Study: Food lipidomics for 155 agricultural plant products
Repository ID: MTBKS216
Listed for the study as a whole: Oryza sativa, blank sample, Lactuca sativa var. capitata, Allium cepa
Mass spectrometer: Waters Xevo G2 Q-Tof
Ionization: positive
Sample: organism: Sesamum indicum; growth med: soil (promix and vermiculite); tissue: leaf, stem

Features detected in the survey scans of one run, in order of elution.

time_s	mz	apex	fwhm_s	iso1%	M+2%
592	982.876	3.4e2	1	-	-
592	757.554	2.8e2	5	-	-
592	188.958	7.5e2	24	-	-
592	111.094	6.5e2	3	-	-
592	535.426	5.5e2	1	-	-
592	806.797	4.9e2	3	-	-
592	1023.904	4.1e2	1	-	-
592	713.483	4.0e2	3	-	-
592	171.148	8.2e2	3	-	-
592	128.105	4.1e2	6	-	-
592	427.380	3.4e2	2	35	-
592	870.812	2.9e2	2	-	-
593	398.375	8.1e2	3	-	-
593	893.540	6.7e2	4	-	-
593	895.546	3.5e2	2	-	-
593	907.553	3.2e2	1	-	-
593	873.589	7.5e2	1	-	-
593	933.843	4.3e2	2	39	-
593	167.035	4.3e2	5	-	-
593	934.897	3.0e2	2	-	-
593	958.889	5.9e2	3	71	-
593	1427.965	3.9e2	6	-	-
593	848.799	3.7e2	2	-	-
593	906.848	3.3e2	1	-	-
594	397.384	1.1e3	3	-	-
594	782.567	4.1e2	7	-	-
594	780.548	2.8e2	2	-	-
594	783.561	2.8e2	3	-	-
594	887.570	2.7e2	3	-	-
594	149.025	7.0e2	8	-	-
594	158.153	4.0e2	3	-	-
594	391.285	1.0e3	4	-	-
594	824.770	4.5e2	2	-	-
594	537.436	4.0e2	2	-	-
594	427.386	3.6e2	2	-	-
594	760.596	2.8e2	3	-	-
594	1500.402	8.4e2	3	-	-
594	129.102	5.5e2	4	-	-
594	846.789	4.4e2	2	-	-
594	780.560	3.3e2	8	-	-
595	932.862	1.5e3	4	-	-
595	142.121	4.4e2	2	-	-
595	933.880	9.0e2	6	-	-
595	149.932	9.0e2	18	-	-
595	536.444	6.9e2	3	-	-
595	873.571	4.6e2	3	-	-
595	756.539	5.3e2	2	-	-
595	907.524	3.1e2	3	-	-
595	155.119	4.8e2	3	-	-
596	859.814	1.1e3	2	-	-
596	846.813	3.1e2	2	-	-
596	139.122	6.2e2	3	-	-
596	782.553	3.4e2	2	-	-
596	1020.843	4.1e2	1	-	-
596	893.547	5.0e2	4	-	-
596	855.702	2.9e2	3	-	-
597	279.156	6.2e2	2	-	-
597	1020.891	5.6e2	4	-	-
597	409.375	4.3e2	2	-	-
597	873.572	4.2e2	2	-	-
597	1022.877	3.3e2	2	-	-
597	195.122	2.9e2	2	-	-
597	301.216	5.1e2	2	-	-
597	712.492	4.2e2	2	-	-
597	207.163	3.4e2	4	-	-
598	536.436	6.2e2	4	-	-
598	949.670	3.6e2	2	-	-
598	279.162	4.7e2	2	-	-
598	933.867	3.9e2	2	-	-
598	111.092	8.2e2	10	-	-
598	959.884	8.1e2	3	-	-
598	958.867	7.9e2	3	-	-
598	190.960	7.3e2	6	-	-
598	409.382	4.9e2	6	-	-
598	756.548	4.6e2	5	-	-
598	899.835	3.7e2	2	-	-
598	428.381	2.7e2	3	-	-
598	872.575	1.4e3	14	-	-
598	859.814	1.2e3	2	36	-
598	781.546	3.3e2	2	-	-
598	207.158	2.8e2	3	-	-
599	169.134	1.2e3	16	-	-
599	147.931	6.1e2	3	-	-
599	1020.849	3.5e2	1	-	-
599	171.149	3.8e2	4	-	-
599	128.108	5.2e2	2	-	-
599	183.148	4.7e2	3	-	-
599	859.775	3.5e2	2	-	-
600	958.880	7.6e2	5	-	-
600	301.211	4.1e2	4	-	-
600	932.881	3.1e2	3	-	-
600	885.831	3.1e2	1	-	-
600	1034.891	4.0e2	3	-	-
600	156.137	3.1e2	3	-	-
600	758.560	6.5e2	6	-	-
601	756.575	3.8e2	1	-	-
601	129.104	3.8e2	4	-	-
601	279.162	3.7e2	1	-	-
601	858.837	3.7e2	2	-	-
602	149.934	5.1e2	2	-	-
602	780.553	3.3e2	2	-	-
602	114.094	2.8e2	3	-	-
602	884.856	4.6e2	2	-	-
602	142.125	3.2e2	6	-	-
602	427.374	4.0e2	5	-	-
602	391.286	1.5e3	2	-	-
602	125.104	4.8e2	1	-	-
602	873.565	3.7e2	2	-	-
603	128.111	3.9e2	3	-	-
603	183.145	4.2e2	3	-	-
603	151.122	3.4e2	4	-	-
603	714.468	4.0e2	4	-	-
603	129.101	3.2e2	5	-	-
604	749.782	2.9e2	3	44	-
604	190.959	8.6e2	5	-	-
604	959.884	3.3e2	5	-	-
604	894.850	3.1e2	1	-	-
604	113.072	3.0e2	4	-	-
604	167.029	3.9e2	2	-	-
605	114.094	4.5e2	4	-	-
605	1427.970	4.0e2	3	-	-
605	156.136	3.3e2	2	-	-
605	409.386	2.7e2	2	-	-
606	536.423	5.0e2	2	-	-
606	535.419	3.4e2	4	-	-
606	183.154	3.2e2	3	-	-
606	893.537	3.9e2	3	-	-
606	169.137	6.3e2	5	-	-
606	536.446	5.3e2	2	-	-
606	129.104	3.4e2	4	-	-
607	1428.962	4.1e2	7	-	-
607	409.382	3.9e2	1	-	-
607	125.108	3.4e2	6	-	-
607	118.087	2.7e2	2	-	-
607	984.894	5.9e2	2	85	28
607	873.587	5.7e2	4	-	-
607	149.934	5.0e2	2	-	-
607	536.436	6.7e2	3	-	-
607	910.837	6.1e2	2	-	-
607	111.090	4.5e2	1	-	-
608	985.909	5.9e2	2	-	-
608	946.880	4.7e2	2	-	-
608	125.111	3.7e2	1	-	-
608	758.558	4.3e2	3	-	-
608	537.439	2.8e2	6	-	-
608	391.282	1.6e3	14	-	-
608	926.867	4.3e2	2	-	-
608	947.879	3.2e2	1	-	-
609	171.147	4.5e2	8	-	-
609	149.931	7.8e2	8	-	-
609	167.030	4.6e2	1	-	-
609	908.526	4.0e2	2	-	-
609	111.092	7.6e2	10	-	-
609	909.859	2.8e2	4	-	-
610	128.110	3.9e2	2	-	-
610	155.116	3.0e2	8	-	-
610	125.103	2.9e2	3	-	-
610	427.373	5.0e2	4	-	-
610	758.584	4.7e2	2	-	-
610	925.867	4.0e2	3	-	-
610	139.118	3.9e2	3	-	-
610	926.891	9.8e2	3	-	-
611	338.343	3.7e2	5	-	-
611	984.901	3.6e2	2	-	-
611	886.859	6.5e2	3	-	-
611	760.579	6.5e2	2	-	-
611	690.509	4.6e2	1	-	-
612	893.541	4.9e2	5	-	-
612	251.170	4.5e2	2	-	-
612	128.108	4.4e2	3	-	-
612	927.885	3.9e2	2	-	-
612	219.177	3.4e2	1	-	-
612	151.120	4.2e2	4	-	-
612	894.561	3.1e2	2	-	-
612	872.572	1.1e3	5	-	-
612	125.108	3.8e2	6	-	-
612	111.088	3.0e2	2	-	-
612	887.867	2.8e2	3	-	-
612	894.541	2.7e2	2	-	-
613	338.336	4.1e2	2	-	-
613	909.873	3.5e2	3	-	-
613	219.173	3.8e2	1	-	-
613	301.218	3.3e2	5	-	-
613	392.288	3.9e2	11	-	-
613	129.100	3.9e2	3	-	-
613	1049.908	6.0e2	5	-	-
613	1048.906	4.9e2	4	-	-
614	908.857	5.3e2	6	-	-
614	118.086	4.9e2	1	-	-
614	892.537	3.3e2	6	-	-
615	894.551	4.7e2	2	-	-
615	391.287	8.9e2	1	-	-
615	950.836	4.7e2	2	-	-
615	886.854	6.4e2	4	-	-
615	167.035	5.8e2	3	-	-
615	183.149	4.7e2	8	-	-
615	756.550	3.0e2	4	-	-
615	758.571	4.6e2	3	-	-
616	886.867	2.9e2	6	-	-
616	893.552	6.0e2	2	-	-
